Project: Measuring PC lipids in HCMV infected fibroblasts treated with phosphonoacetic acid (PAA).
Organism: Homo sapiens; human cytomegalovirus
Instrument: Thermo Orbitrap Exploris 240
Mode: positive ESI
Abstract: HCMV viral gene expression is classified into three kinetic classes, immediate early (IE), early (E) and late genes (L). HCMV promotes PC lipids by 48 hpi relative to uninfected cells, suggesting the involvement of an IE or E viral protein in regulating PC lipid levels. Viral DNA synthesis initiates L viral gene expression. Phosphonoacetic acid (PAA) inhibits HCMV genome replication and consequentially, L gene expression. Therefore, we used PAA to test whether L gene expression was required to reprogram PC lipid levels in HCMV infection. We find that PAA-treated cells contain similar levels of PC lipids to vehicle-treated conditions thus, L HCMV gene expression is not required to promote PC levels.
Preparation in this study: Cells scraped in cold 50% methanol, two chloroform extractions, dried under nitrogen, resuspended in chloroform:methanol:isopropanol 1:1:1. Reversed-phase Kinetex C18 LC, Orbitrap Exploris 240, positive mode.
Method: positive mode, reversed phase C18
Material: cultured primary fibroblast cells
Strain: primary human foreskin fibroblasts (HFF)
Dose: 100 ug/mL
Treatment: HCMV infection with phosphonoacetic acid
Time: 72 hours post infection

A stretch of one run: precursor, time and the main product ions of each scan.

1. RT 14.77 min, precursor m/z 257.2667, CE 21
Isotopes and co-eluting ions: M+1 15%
strong (>30%): 257.2668
weak (<5%): 51.9930 195.0131 196.0051 212.1678 239.1651

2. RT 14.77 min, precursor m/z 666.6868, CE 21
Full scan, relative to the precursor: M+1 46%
strong (>30%): 102.1277
medium (5-30%): 533.6165 565.5646 610.3991 636.2026 666.6846
weak (<5%): 332.8368

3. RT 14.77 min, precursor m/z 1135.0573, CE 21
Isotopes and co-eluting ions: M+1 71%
strong (>30%): 833.7588 861.7903 1135.0565
medium (5-30%): 623.5587 862.7948
weak (<5%): 595.5286 833.6608 834.7614

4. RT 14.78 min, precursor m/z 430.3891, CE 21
strong (>30%): 158.9639
medium (5-30%): 60.0808 64.9774 430.3883
weak (<5%): 51.9251 54.0204 58.8970 267.9940 311.2948 326.7144

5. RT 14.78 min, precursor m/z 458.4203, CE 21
strong (>30%): 52.0252 53.9549 141.0142 202.0896 358.7728 360.6634 401.8944

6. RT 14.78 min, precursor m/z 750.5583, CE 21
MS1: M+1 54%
strong (>30%): 88.1120 750.5578

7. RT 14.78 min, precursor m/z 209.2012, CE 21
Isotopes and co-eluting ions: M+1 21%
strong (>30%): 209.2011
weak (<5%): 149.0233 167.0337

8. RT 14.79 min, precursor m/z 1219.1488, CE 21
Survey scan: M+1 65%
strong (>30%): 1219.1533
medium (5-30%): 134.9668 189.9443 307.7595 432.3696 456.9235 599.8922 630.4951 952.0840

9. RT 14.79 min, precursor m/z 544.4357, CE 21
strong (>30%): 63.9790 227.0823 303.8611 322.3325 433.3342 496.1800 519.8892

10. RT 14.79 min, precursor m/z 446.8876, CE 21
strong (>30%): 53.0228 114.8991 149.0232 174.9376 348.8979 359.3666

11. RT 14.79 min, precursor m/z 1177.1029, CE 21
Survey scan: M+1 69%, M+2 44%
strong (>30%): 142.1041 227.9960 287.9116 419.0467 513.7772 549.0678 667.3143 1009.4075 1020.1291

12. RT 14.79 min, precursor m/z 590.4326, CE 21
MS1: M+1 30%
strong (>30%): 102.1276
medium (5-30%): 146.0529 273.2811 406.6529 446.8578 527.6179 590.4336

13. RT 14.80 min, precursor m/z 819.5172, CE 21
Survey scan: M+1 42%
strong (>30%): 89.7426 96.4269 161.4471 198.2700 204.6514 248.9792 411.2299 590.6945

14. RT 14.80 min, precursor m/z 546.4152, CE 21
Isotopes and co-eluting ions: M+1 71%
strong (>30%): 80.9478 156.1382 158.9639 528.1234
medium (5-30%): 74.0442 74.9748 89.8845 502.4030

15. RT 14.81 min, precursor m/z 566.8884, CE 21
strong (>30%): 158.9643 282.2791 283.2827 299.3058 300.3089 309.3259 310.3099 310.3300 311.3143 327.3362

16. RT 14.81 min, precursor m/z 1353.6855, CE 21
strong (>30%): 142.8167 153.1092 401.4305 616.8716 802.4000 981.1282 1025.3475 1186.6305

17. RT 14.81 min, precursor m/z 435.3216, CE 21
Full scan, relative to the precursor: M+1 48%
strong (>30%): 70.8948 82.0259 105.0386 164.9209 328.2837

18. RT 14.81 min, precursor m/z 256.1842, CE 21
strong (>30%): 256.1841
weak (<5%): 88.0758 125.1073 194.0092

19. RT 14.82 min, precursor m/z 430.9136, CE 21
strong (>30%): 158.9640
medium (5-30%): 60.0809 64.9774 430.9144
weak (<5%): 169.9054 238.9115 289.8849 322.3497 365.1837 403.3781

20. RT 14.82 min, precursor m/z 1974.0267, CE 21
strong (>30%): 156.6588 161.8763 174.4599 321.9174 341.7621 411.9233 537.3549 616.7153 780.0958 1817.5229

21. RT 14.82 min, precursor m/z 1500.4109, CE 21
strong (>30%): 355.0704 1500.4108
medium (5-30%): 221.0839 225.0431 281.0518 299.0618 341.0177 356.0713 359.0283 429.0889

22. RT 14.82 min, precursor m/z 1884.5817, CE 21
strong (>30%): 206.3164 220.0214 274.2638 275.3848 770.8856 816.4561 1450.3126 1487.6251 1819.4850

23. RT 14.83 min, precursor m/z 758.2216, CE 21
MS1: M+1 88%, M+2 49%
strong (>30%): 758.2215
medium (5-30%): 221.0848 281.0504 299.0616 341.0182 355.0700 359.0284 415.0353 429.0889 503.1071

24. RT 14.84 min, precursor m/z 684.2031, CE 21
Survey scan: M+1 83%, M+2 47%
strong (>30%): 359.0282 429.0879 684.2031
medium (5-30%): 221.0841 225.0433 239.0950 281.0508 341.0186 355.0702
weak (<5%): 625.0132

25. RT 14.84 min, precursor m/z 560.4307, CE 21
strong (>30%): 65.9842 152.0224 158.9640 170.1541 475.7143

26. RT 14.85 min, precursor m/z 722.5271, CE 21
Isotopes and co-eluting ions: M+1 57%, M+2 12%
strong (>30%): 722.5270
medium (5-30%): 495.2645 551.3291 607.3917 663.4536
weak (<5%): 76.0212 335.0453 373.4068 397.9743 442.7954

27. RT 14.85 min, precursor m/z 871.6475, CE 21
strong (>30%): 203.0849 209.2011
medium (5-30%): 207.9131 282.9743 298.3399 514.4648 580.1417 871.6509

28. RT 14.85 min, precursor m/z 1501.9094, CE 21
strong (>30%): 221.0845 355.0708 1501.9080
medium (5-30%): 225.0437 348.4434 359.0287 417.0381 429.0896 732.0365 1170.0399

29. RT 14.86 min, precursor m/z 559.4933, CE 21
strong (>30%): 60.0429 115.1404 140.1706 280.7277 290.2602 400.1353 475.3963 517.4460

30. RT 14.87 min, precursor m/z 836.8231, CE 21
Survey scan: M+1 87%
strong (>30%): 369.3517
medium (5-30%): 147.1162 156.1384 463.1999
weak (<5%): 161.1326 757.5117

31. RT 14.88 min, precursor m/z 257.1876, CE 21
strong (>30%): 257.1875
weak (<5%): 50.0303 52.9231 70.0731 75.0837 126.1110 155.0242 195.0125 196.0059 202.0896

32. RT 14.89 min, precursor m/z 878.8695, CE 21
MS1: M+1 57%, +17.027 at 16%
strong (>30%): 203.0861 876.7433 878.8720
medium (5-30%): 185.9507 188.1584 276.1376 591.8336

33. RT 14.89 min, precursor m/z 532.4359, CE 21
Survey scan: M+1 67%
strong (>30%): 58.0887 142.1227 221.1939

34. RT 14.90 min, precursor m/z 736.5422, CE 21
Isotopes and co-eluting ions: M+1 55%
strong (>30%): 736.5433
medium (5-30%): 551.3298 607.3917 663.4557
weak (<5%): 169.1588 204.7803 376.9750 480.0692 494.2087 607.8102

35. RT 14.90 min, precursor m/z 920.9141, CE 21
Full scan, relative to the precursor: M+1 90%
strong (>30%): 102.1277
medium (5-30%): 220.2696 246.8118 265.8156 270.0188 575.0433

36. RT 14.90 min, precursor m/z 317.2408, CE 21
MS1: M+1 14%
strong (>30%): 102.1276 203.0849
medium (5-30%): 79.9770 137.8398 149.1230 173.1658 222.9339 277.1761 299.1619

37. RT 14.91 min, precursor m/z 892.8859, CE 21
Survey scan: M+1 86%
strong (>30%): 117.1167 143.8788 212.2009 346.7878 506.0257 733.3942 750.5626

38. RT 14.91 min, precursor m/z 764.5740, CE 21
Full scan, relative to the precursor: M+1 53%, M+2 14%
strong (>30%): 102.1277 764.5742

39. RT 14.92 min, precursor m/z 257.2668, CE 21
strong (>30%): 257.2668
weak (<5%): 195.0124 196.0055 244.7303

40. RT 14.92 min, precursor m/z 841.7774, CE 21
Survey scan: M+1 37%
strong (>30%): 841.7766
medium (5-30%): 473.4311
weak (<5%): 88.0115 122.8581 217.0046 228.0055 231.0704 414.9288

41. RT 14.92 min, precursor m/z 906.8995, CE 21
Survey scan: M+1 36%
strong (>30%): 155.9721 179.0660 308.0772 355.0694 429.0872 532.3143 807.6524 853.8692

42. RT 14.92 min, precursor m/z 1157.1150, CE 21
strong (>30%): 1157.1136
medium (5-30%): 197.9900 237.9633 476.7466 556.5586 562.1586 875.3732 904.4508

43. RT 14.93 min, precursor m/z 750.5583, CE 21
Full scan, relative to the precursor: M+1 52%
strong (>30%): 88.1120 750.5583

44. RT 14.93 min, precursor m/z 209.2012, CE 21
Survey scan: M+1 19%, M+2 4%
strong (>30%): 209.2010
weak (<5%): 149.0232 167.0337

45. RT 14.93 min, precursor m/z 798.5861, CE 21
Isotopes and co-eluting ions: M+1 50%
strong (>30%): 90.8954 139.9761 221.1492 366.3601

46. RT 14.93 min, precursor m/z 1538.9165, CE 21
strong (>30%): 221.0842 355.0694 1538.9222
medium (5-30%): 281.0510 295.1026 356.0712 358.0674 429.0874 758.0781 917.5862

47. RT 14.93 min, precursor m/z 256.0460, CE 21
strong (>30%): 194.0093 256.0461
medium (5-30%): 88.0755 125.1074

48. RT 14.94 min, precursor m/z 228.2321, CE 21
strong (>30%): 228.2321
medium (5-30%): 168.1750

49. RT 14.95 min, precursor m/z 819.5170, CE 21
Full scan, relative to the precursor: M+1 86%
strong (>30%): 97.0311 156.1748 180.9529 324.9033 324.9271 335.2331 456.2089 457.8780 497.2219 511.1454

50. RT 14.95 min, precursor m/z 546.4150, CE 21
strong (>30%): 58.6215 65.6700 83.4285 130.5415 156.1386 240.5793 357.8271

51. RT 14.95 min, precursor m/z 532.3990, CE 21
strong (>30%): 142.1225
medium (5-30%): 81.9597 96.9835 155.1303 227.1751 248.1180 423.7961 469.1976

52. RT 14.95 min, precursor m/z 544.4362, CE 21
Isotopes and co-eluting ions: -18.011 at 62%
strong (>30%): 121.9253 134.0686 227.0824 304.1264

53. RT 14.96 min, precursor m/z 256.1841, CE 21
strong (>30%): 256.1841
medium (5-30%): 194.0093
weak (<5%): 88.0758 125.1072

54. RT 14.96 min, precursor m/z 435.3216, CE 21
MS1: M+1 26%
strong (>30%): 284.1940 435.3257
medium (5-30%): 65.1973 66.7545 68.8333 78.1825 126.2560 280.4159 304.2655

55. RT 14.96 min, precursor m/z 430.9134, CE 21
strong (>30%): 158.9639
medium (5-30%): 60.0808 64.9774 430.9137
weak (<5%): 108.9485 166.9211 191.8932 199.7889 247.0171 352.0363

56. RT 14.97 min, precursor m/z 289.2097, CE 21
strong (>30%): 88.1119
medium (5-30%): 69.0474 69.9099 175.9180 213.1718 218.8415 241.8586

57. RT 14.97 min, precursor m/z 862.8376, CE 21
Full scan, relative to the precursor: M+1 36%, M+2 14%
strong (>30%): 200.2009 369.3520
medium (5-30%): 91.8832 136.8348 147.9330 221.1904 465.7403 854.2401

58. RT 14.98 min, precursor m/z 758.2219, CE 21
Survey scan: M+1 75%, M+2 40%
strong (>30%): 758.2213
medium (5-30%): 149.0447 281.0503 299.0616 341.0179 355.0698 359.0288 415.0363 429.0884 503.1071

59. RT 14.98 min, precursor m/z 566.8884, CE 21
strong (>30%): 158.9641 281.2947 282.2794 283.2827 299.3043 300.3091 310.3108 311.3134 328.3400 430.9128

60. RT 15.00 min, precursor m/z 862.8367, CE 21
strong (>30%): 200.2011 202.0781
medium (5-30%): 100.8957 336.9874 369.3514 370.3546 453.7019 549.9878 644.1774
